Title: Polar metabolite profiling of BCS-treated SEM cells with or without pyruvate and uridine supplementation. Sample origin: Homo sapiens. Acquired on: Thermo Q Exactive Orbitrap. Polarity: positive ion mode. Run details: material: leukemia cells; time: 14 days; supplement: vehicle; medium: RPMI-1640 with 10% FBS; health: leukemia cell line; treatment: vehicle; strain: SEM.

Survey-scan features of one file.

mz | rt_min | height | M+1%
230.026 | 10.72 | 2.0e5 | -
337.029 | 10.72 | 1.3e5 | -
184.066 | 10.72 | 1.2e5 | -
338.075 | 10.72 | 1.1e5 | -
261.120 | 10.72 | 9.6e4 | -
301.015 | 10.72 | 9.0e4 | -
246.000 | 10.72 | 7.5e4 | -
225.070 | 10.72 | 7.1e4 | -
398.991 | 10.72 | 6.6e4 | -
134.027 | 10.72 | 6.0e4 | -
160.060 | 10.72 | 5.3e4 | -
198.097 | 10.72 | 4.6e4 | -
293.097 | 10.72 | 4.4e4 | -
184.048 | 10.75 | 3.2e5 | -
149.063 | 10.75 | 1.1e5 | -
354.037 | 10.75 | 7.2e4 | -
299.036 | 10.77 | 4.0e5 | 14
277.054 | 10.77 | 1.6e5 | -
262.139 | 10.77 | 9.4e4 | -
164.128 | 10.77 | 9.3e4 | -
369.051 | 10.77 | 7.2e4 | -
347.070 | 10.77 | 6.5e4 | -
245.056 | 10.77 | 5.5e4 | -
294.081 | 10.77 | 5.0e4 | -
315.010 | 10.80 | 1.1e5 | -
347.057 | 10.80 | 7.8e4 | -
304.160 | 10.80 | 6.3e4 | -
178.992 | 10.80 | 3.9e4 | -
322.111 | 10.82 | 1.5e5 | -
142.948 | 10.82 | 1.2e5 | -
389.128 | 10.88 | 6.0e4 | -
309.039 | 10.88 | 5.3e4 | -
447.065 | 10.90 | 1.3e5 | -
324.057 | 10.90 | 5.6e4 | -
318.078 | 10.90 | 3.9e4 | -
261.071 | 10.93 | 4.7e4 | -
196.982 | 10.93 | 4.4e4 | -
436.931 | 10.93 | 3.9e4 | -
252.992 | 10.95 | 4.1e5 | 6
181.008 | 10.95 | 2.5e5 | -
